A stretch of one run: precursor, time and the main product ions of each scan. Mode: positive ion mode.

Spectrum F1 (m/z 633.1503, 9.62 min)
195.100:4 242.845:4 251.126:3 305.172:4 356.065:4 361.025:4 598.384:4 631.421:9 631.451:9 633.150:100

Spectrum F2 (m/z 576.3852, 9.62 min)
184.889:9 216.927:4 573.373:8 573.418:11 574.382:6 576.385:100

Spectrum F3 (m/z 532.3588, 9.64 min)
123.043:5 125.096:10 179.108:4 184.891:11 227.125:9 233.121:5 333.199:5 530.408:7 532.356:100

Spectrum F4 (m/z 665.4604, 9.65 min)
184.889:6 311.299:15 312.299:6 409.218:8 477.355:10 505.348:10 662.432:6 662.485:7 663.472:20 665.458:100

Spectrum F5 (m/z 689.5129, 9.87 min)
184.890:8 445.296:6 596.465:6 687.469:27 689.515:100

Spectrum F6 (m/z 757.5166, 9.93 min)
123.038:5 184.074:26 184.886:7 226.951:6 242.845:8 757.520:100

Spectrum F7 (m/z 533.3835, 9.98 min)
80.948:7 184.887:10 200.949:5 221.116:5 282.278:8 284.815:5 457.255:5 531.373:18 531.434:9 533.380:100

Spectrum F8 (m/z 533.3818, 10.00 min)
184.888:6 216.924:4 244.841:5 251.128:5 277.136:5 282.279:22 531.286:6 531.384:18 531.437:8 533.378:100

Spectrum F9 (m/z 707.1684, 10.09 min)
184.074:2 223.062:2 225.059:2 284.815:2 285.011:2 299.059:2 355.072:4 357.067:5 705.481:4 707.170:100

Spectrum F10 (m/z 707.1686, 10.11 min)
184.070:3 282.061:3 342.772:2 355.074:3 356.069:6 357.064:3 361.029:2 705.456:4 705.495:5 707.167:100

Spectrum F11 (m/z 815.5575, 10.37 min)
121.105:3 184.073:100 185.076:6 235.129:2 339.286:4 342.765:4 813.502:2 815.558:76

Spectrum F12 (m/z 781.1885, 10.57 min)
223.061:4 299.061:4 355.073:6 356.072:7 357.065:6 359.027:4 360.025:4 361.023:3 371.101:3 781.187:100

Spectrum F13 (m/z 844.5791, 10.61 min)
181.086:5 184.074:9 184.890:4 284.815:6 455.229:4 844.581:100

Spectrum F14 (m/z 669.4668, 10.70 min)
107.966:7 165.926:6 197.079:5 237.113:9 295.150:8 311.294:18 363.181:7 666.443:5 667.360:9 669.467:100

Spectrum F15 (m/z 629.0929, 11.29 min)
107.967:5 123.041:11 181.085:4 197.077:6 237.107:5 251.126:4 281.135:4 291.198:4 371.158:5 629.092:100

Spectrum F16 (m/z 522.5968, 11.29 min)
123.041:9 165.049:3 205.084:4 209.082:6 223.092:9 237.111:7 295.150:7 311.143:4 351.178:3 522.599:100

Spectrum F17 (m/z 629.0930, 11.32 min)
123.041:7 137.058:7 181.085:4 209.078:9 211.100:4 237.110:7 254.108:4 571.464:4 627.536:4 629.092:100

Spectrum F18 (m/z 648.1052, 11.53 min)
123.040:7 137.055:4 158.964:6 181.082:4 195.070:4 216.924:6 293.134:5 645.525:9 646.491:5 648.107:100

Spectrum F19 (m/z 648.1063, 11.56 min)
80.949:5 140.065:3 197.080:8 251.128:3 255.118:3 329.156:3 645.448:5 645.494:7 646.561:3 648.105:100

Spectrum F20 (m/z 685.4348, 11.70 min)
80.948:6 137.058:8 158.968:7 216.921:5 223.100:6 267.118:5 682.482:5 683.441:18 683.530:8 685.439:100

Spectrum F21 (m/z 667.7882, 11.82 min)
90.976:4 123.043:5 179.064:5 181.081:6 193.086:4 226.951:7 237.107:4 311.294:10 665.454:5 667.785:100

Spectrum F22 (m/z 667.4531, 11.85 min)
158.961:4 181.081:4 209.083:4 226.951:5 237.109:5 295.152:4 311.294:9 313.144:4 664.468:4 667.452:100

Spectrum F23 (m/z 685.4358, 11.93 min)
685.436:100

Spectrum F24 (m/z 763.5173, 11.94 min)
101.071:100 132.988:5 158.963:7 175.036:4 226.949:8 239.126:5

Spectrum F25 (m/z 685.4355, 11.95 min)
685.435:100

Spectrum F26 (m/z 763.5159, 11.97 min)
101.071:100 215.141:5 226.952:13 267.119:6 763.513:5

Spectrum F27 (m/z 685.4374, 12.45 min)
123.040:7 181.084:6 193.083:4 195.098:4 209.078:4 237.111:5 329.155:5 683.321:5 683.448:7 685.438:100

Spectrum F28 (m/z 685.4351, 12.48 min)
123.041:3 181.082:6 183.060:3 209.079:3 223.095:4 251.093:4 341.164:3 351.181:3 683.433:5 685.435:100

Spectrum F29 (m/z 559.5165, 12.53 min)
158.964:7 181.084:6 197.082:4 217.104:6 223.095:7 226.953:5 255.117:4 557.381:4 557.433:5 559.517:100

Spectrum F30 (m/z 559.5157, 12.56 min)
123.040:4 181.082:7 201.108:3 209.077:3 223.098:4 251.125:4 323.144:4 357.149:3 557.423:8 559.516:100

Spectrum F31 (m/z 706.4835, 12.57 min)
123.044:4 158.964:4 175.033:4 209.074:4 226.951:8 239.087:4 347.182:4 703.440:4 704.577:3 706.482:100

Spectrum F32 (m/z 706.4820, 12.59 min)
137.055:5 211.096:3 223.093:4 226.950:7 325.128:3 367.169:4 641.365:3 703.434:3 704.457:3 706.481:100

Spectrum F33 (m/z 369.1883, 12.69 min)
123.043:89 125.020:48 147.006:38 162.996:42 164.079:43 197.078:38 209.078:83 223.091:57 237.110:100 367.208:76

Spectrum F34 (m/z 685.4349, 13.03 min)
123.043:14 181.080:7 216.924:6 217.109:6 226.950:13 243.943:6 253.107:6 255.122:6 683.437:11 685.432:100

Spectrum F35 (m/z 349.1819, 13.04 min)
90.976:4 209.078:5 213.016:6 233.113:6 293.137:7 347.173:21 349.183:100

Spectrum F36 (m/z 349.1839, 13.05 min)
80.947:4 237.104:6 275.118:3 289.139:3 291.122:3 292.154:4 293.134:6 347.169:19 347.208:4 349.183:100

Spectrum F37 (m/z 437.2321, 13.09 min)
71.050:6 107.969:9 209.074:6 267.118:6 277.176:9 371.167:7 379.192:6 435.188:15 435.306:9 437.238:100

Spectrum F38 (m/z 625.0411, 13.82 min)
393.971:3 475.994:2 477.988:5 540.006:11 558.016:4 622.029:100 623.032:17

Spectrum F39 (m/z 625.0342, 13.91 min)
393.971:2 475.994:3 477.990:4 540.006:11 558.016:4 622.029:100 623.032:18

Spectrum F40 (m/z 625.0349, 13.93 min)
393.971:2 455.987:2 475.994:3 477.990:5 540.007:11 558.018:3 622.029:100 623.032:17

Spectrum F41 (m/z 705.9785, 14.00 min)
90.977:5 582.014:5 602.024:25 622.024:6 644.010:100 645.010:11 685.963:8 703.983:5 705.981:47

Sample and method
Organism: Homo sapiens
Instrument: maXis
Preparation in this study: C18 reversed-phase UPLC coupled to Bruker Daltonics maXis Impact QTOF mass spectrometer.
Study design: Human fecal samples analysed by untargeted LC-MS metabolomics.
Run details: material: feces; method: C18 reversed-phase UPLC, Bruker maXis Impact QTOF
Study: ONR - Human- QTOF
Tags: human, fecal
Repository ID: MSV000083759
